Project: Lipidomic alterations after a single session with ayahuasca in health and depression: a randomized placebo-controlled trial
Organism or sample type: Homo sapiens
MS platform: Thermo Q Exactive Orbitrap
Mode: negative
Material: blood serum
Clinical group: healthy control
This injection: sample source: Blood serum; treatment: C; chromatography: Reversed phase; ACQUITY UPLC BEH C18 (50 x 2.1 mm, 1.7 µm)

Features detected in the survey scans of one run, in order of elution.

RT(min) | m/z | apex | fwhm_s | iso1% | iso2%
8.77 | 355.2852 | 1.5e5 | 6 | - | -
8.78 | 387.0258 | 3.3e5 | 23 | - | -
8.78 | 299.1497 | 2.8e5 | 11 | - | -
8.78 | 643.3573 | 2.7e5 | 8 | - | -
8.78 | 301.1655 | 2.3e5 | 6 | - | -
8.78 | 389.2893 | 2.3e5 | 10 | - | -
8.78 | 345.2282 | 1.9e5 | 6 | - | -
8.78 | 116.0800 | 1.8e5 | 9 | - | -
8.78 | 343.1759 | 1.6e5 | 23 | - | -
8.78 | 283.1551 | 1.3e5 | 8 | - | -
8.79 | 487.2897 | 4.5e5 | 42 | - | -
8.79 | 407.2934 | 3.3e5 | 17 | - | -
8.79 | 116.3283 | 3.1e5 | 64 | - | -
8.79 | 298.1564 | 2.6e5 | 20 | - | -
8.79 | 336.9643 | 2.6e5 | 32 | - | -
8.79 | 365.0318 | 2.4e5 | 31 | - | -
8.79 | 766.2871 | 2.3e5 | 14 | - | -
8.79 | 126.9050 | 2.3e5 | 36 | - | -
8.79 | 116.5792 | 2.2e5 | 61 | - | -
8.79 | 255.1237 | 1.9e5 | 8 | - | -
8.79 | 461.2401 | 1.9e5 | 8 | - | -
8.80 | 693.3015 | 3.2e5 | 47 | - | -
8.80 | 629.3391 | 2.5e5 | 9 | - | -
8.80 | 229.1442 | 2.4e5 | 4 | - | -
8.80 | 257.1028 | 2.3e5 | 17 | - | -
8.80 | 359.1709 | 2.1e5 | 53 | - | -
8.80 | 257.2394 | 1.8e5 | 7 | - | -
8.81 | 304.9643 | 3.3e5 | 9 | - | -
8.81 | 135.0451 | 2.4e5 | 85 | - | -
8.81 | 203.0293 | 2.3e5 | 41 | - | -
8.81 | 360.0170 | 2.0e5 | 75 | - | -
8.81 | 387.2742 | 1.9e5 | 12 | - | -
8.81 | 259.1553 | 1.8e5 | 24 | - | -
8.83 | 563.2746 | 3.4e5 | 7 | - | -
8.83 | 565.2676 | 3.2e5 | 41 | - | -
8.83 | 331.1398 | 2.3e5 | 29 | - | -
8.83 | 180.0667 | 1.8e5 | 19 | - | -
8.83 | 243.1600 | 1.7e5 | 6 | - | -
8.83 | 156.9441 | 1.7e5 | 9 | - | -
8.84 | 525.3094 | 3.8e5 | 50 | - | -
8.84 | 216.9945 | 3.7e5 | 8 | - | -
8.84 | 159.9756 | 3.3e5 | 29 | - | -
8.84 | 621.2617 | 3.0e5 | 32 | - | -
8.84 | 412.8961 | 2.7e5 | 9 | - | -
8.84 | 369.3013 | 2.6e5 | 30 | - | -
8.84 | 227.1289 | 1.7e5 | 16 | - | -
8.84 | 539.2725 | 1.5e5 | 5 | - | -
8.85 | 839.5753 | 5.0e5 | 3 | - | -
8.85 | 694.2479 | 3.5e5 | 29 | 52 | -
8.85 | 621.2079 | 3.4e5 | 32 | - | -
8.85 | 853.5351 | 2.7e5 | 42 | - | -
8.86 | 519.3490 | 3.3e5 | 27 | - | -
8.86 | 625.2869 | 3.2e5 | 22 | - | -
8.86 | 460.3307 | 3.1e5 | 8 | - | -
8.86 | 794.5695 | 2.3e5 | 16 | - | -
8.86 | 487.2091 | 2.0e5 | 5 | - | -
8.86 | 227.1654 | 2.0e5 | 9 | - | -
8.86 | 814.5608 | 1.7e5 | 8 | - | -
8.86 | 116.4550 | 1.3e5 | 7 | - | -
8.87 | 495.3176 | 2.9e5 | 22 | - | -
8.87 | 202.0296 | 2.7e5 | 5 | - | -
8.87 | 235.9536 | 2.1e5 | 13 | - | -
8.87 | 585.2769 | 2.0e5 | 22 | - | -
8.89 | 778.5871 | 2.0e5 | 9 | - | -
8.89 | 186.1135 | 1.5e5 | 5 | - | -
8.90 | 509.3527 | 4.6e5 | 5 | - | -
8.90 | 698.3289 | 2.5e5 | 6 | - | -
8.90 | 213.0153 | 2.2e5 | 24 | - | -
8.90 | 202.9967 | 2.2e5 | 12 | - | -
8.90 | 271.2281 | 1.8e5 | 14 | - | -
8.91 | 484.2644 | 4.6e5 | 36 | - | -
8.91 | 239.1289 | 2.6e5 | 27 | - | -
8.91 | 393.1710 | 2.3e5 | 9 | - | -
8.91 | 209.0042 | 2.2e5 | 15 | - | -
8.91 | 283.1917 | 2.0e5 | 8 | - | -
8.91 | 301.0106 | 1.6e5 | 8 | - | -
8.92 | 643.3557 | 2.4e5 | 9 | - | -
8.92 | 302.9989 | 2.4e5 | 21 | - | -
8.92 | 169.0170 | 1.8e5 | 6 | - | -
8.92 | 694.3030 | 1.6e5 | 11 | - | -
8.93 | 141.0110 | 3.5e5 | 10 | - | -
8.93 | 194.9887 | 2.4e5 | 6 | - | -
8.93 | 445.2433 | 1.8e5 | 4 | - | -
8.93 | 211.1339 | 1.8e5 | 9 | - | -
8.93 | 176.9810 | 1.7e5 | 10 | - | -
8.95 | 217.0138 | 4.3e5 | 27 | - | -
8.95 | 285.2707 | 2.7e5 | 25 | - | -
8.95 | 466.0409 | 2.2e5 | 17 | - | -
8.95 | 509.3155 | 2.1e5 | 12 | - | -
8.95 | 473.2822 | 1.7e5 | 11 | - | -
8.95 | 396.9835 | 1.6e5 | 17 | - | -
8.96 | 364.9855 | 2.3e5 | 27 | - | -
8.96 | 731.6044 | 2.1e5 | 6 | - | -
8.97 | 616.2720 | 3.4e5 | 34 | - | -
8.97 | 425.3644 | 2.6e5 | 8 | - | -
8.97 | 691.3396 | 2.3e5 | 4 | - | -
8.97 | 394.9812 | 2.0e5 | 5 | - | -
8.97 | 140.9723 | 1.8e5 | 85 | - | -
8.97 | 243.1600 | 1.8e5 | 5 | - | -
8.97 | 535.3860 | 1.7e5 | 4 | - | -
8.97 | 677.2910 | 1.6e5 | 8 | - | -
8.97 | 223.0281 | 1.5e5 | 6 | - | -
8.98 | 529.2691 | 2.5e5 | 10 | - | -
8.98 | 243.1239 | 2.3e5 | 29 | - | -
8.98 | 345.1556 | 2.3e5 | 11 | - | -
8.98 | 217.1081 | 1.9e5 | 39 | - | -
8.98 | 854.5362 | 1.9e5 | 17 | - | -
8.98 | 378.0587 | 1.8e5 | 9 | - | -
8.98 | 127.0765 | 1.3e5 | 7 | - | -
8.99 | 563.2757 | 4.0e5 | 16 | - | -
8.99 | 407.2935 | 3.0e5 | 11 | - | -
8.99 | 434.9327 | 2.6e5 | 26 | - | -
8.99 | 558.3015 | 2.5e5 | 19 | - | -
8.99 | 510.3532 | 2.3e5 | 4 | - | -
9.01 | 547.2960 | 5.2e5 | 12 | - | -
9.01 | 842.5914 | 3.7e5 | 7 | - | -
9.01 | 317.1604 | 2.7e5 | 53 | - | -
9.01 | 300.2625 | 2.5e5 | 30 | - | -
9.01 | 116.2039 | 2.4e5 | 58 | - | -
9.01 | 629.3012 | 2.4e5 | 12 | - | -
9.01 | 387.2032 | 2.1e5 | 6 | - | -
9.01 | 279.0391 | 1.9e5 | 6 | - | -
9.01 | 255.1240 | 1.4e5 | 7 | - | -
9.01 | 173.0819 | 1.4e5 | 7 | - | -
9.02 | 112.9823 | 2.5e5 | 5 | - | -
9.02 | 686.5684 | 2.4e5 | 5 | - | -
9.02 | 353.3420 | 2.4e5 | 5 | - | -
9.02 | 144.1110 | 2.4e5 | 32 | - | -
9.02 | 341.1960 | 1.7e5 | 9 | - | -
9.02 | 522.2814 | 1.3e5 | 6 | - | -
9.03 | 548.2975 | 3.0e5 | 25 | - | -
9.03 | 441.0181 | 2.6e5 | 25 | - | -
9.03 | 567.2244 | 2.2e5 | 9 | - | -
9.03 | 517.3018 | 2.2e5 | 6 | - | -
9.03 | 588.3069 | 2.0e5 | 4 | - | -
9.03 | 433.3160 | 1.7e5 | 6 | - | -
9.04 | 137.0273 | 4.1e5 | 4 | - | -
9.04 | 847.6258 | 2.4e5 | 7 | - | -
9.04 | 487.2092 | 2.1e5 | 4 | - | -
9.04 | 234.1579 | 2.0e5 | 17 | - | -
9.04 | 204.0263 | 1.4e5 | 4 | - | -
9.06 | 346.1772 | 4.8e5 | 4 | - | -
9.06 | 118.9695 | 2.6e5 | 80 | - | -
9.06 | 215.1288 | 2.6e5 | 22 | - | -
9.06 | 365.0317 | 2.5e5 | 34 | - | -
9.06 | 408.2865 | 2.2e5 | 16 | - | -
9.06 | 274.9622 | 1.9e5 | 12 | - | -
9.06 | 479.3060 | 1.9e5 | 6 | - | -
9.07 | 449.0989 | 2.2e5 | 7 | - | -
9.08 | 545.2841 | 4.9e5 | 8 | - | -
9.08 | 855.5916 | 3.8e5 | 43 | - | -
9.08 | 216.9944 | 3.7e5 | 6 | - | -
9.08 | 839.5739 | 3.1e5 | 16 | - | -
9.08 | 913.5570 | 2.8e5 | 10 | - | -
9.08 | 698.3288 | 2.6e5 | 17 | - | -
9.08 | 370.8693 | 2.3e5 | 27 | - | -
9.08 | 123.9021 | 2.3e5 | 12 | - | -
9.08 | 549.2951 | 2.3e5 | 5 | - | -
9.08 | 300.0815 | 1.8e5 | 13 | - | -
9.08 | 146.9690 | 1.8e5 | 14 | - | -
9.08 | 239.1289 | 1.5e5 | 6 | - | -
9.08 | 199.1341 | 1.3e5 | 5 | - | -
9.09 | 551.3429 | 2.9e5 | 8 | - | -
9.09 | 146.0247 | 2.3e5 | 17 | - | -
9.09 | 156.9440 | 1.9e5 | 11 | - | -
9.09 | 173.1182 | 1.7e5 | 3 | - | -
9.09 | 660.3457 | 1.7e5 | 8 | - | -
9.10 | 209.9690 | 2.6e5 | 33 | - | -
9.10 | 203.0295 | 2.3e5 | 40 | - | -
9.10 | 517.2796 | 2.2e5 | 34 | - | -
9.10 | 389.1814 | 2.2e5 | 6 | - | -
9.10 | 378.0590 | 1.8e5 | 7 | - | -
9.10 | 331.1766 | 1.5e5 | 8 | - | -
9.11 | 215.0098 | 2.6e5 | 7 | - | -
9.11 | 605.2506 | 2.5e5 | 23 | - | -
9.11 | 234.9213 | 2.3e5 | 8 | - | -
9.11 | 243.1602 | 2.1e5 | 4 | - | -
9.11 | 457.2815 | 1.3e5 | 11 | - | -
9.13 | 548.2579 | 3.6e5 | 14 | - | -
9.13 | 715.2866 | 3.1e5 | 17 | - | -
9.13 | 148.9701 | 1.9e5 | 15 | - | -
9.13 | 541.3478 | 1.9e5 | 5 | - | -
9.14 | 216.9919 | 4.5e5 | 39 | - | -
9.14 | 676.2921 | 3.6e5 | 14 | - | -
9.14 | 141.0109 | 3.3e5 | 11 | - | -
9.14 | 579.5351 | 2.5e5 | 28 | - | -
9.14 | 365.3425 | 2.3e5 | 4 | - | -
9.15 | 597.2180 | 3.2e5 | 25 | - | -
9.15 | 465.2440 | 2.9e5 | 11 | - | -
9.15 | 174.9924 | 2.4e5 | 94 | - | -
9.15 | 227.1288 | 1.8e5 | 7 | - | -
9.15 | 162.0196 | 1.5e5 | 7 | - | -
9.15 | 434.8605 | 1.5e5 | 6 | - | -
9.16 | 495.3373 | 4.8e5 | 79 | - | -
9.16 | 465.5679 | 3.9e5 | 9 | - | -
9.16 | 211.1339 | 2.3e5 | 22 | - | -
9.16 | 271.1187 | 1.9e5 | 4 | - | -
9.16 | 475.2533 | 1.4e5 | 6 | - | -
9.17 | 137.0274 | 4.7e5 | 17 | - | -
9.17 | 466.2822 | 3.6e5 | 6 | - | -
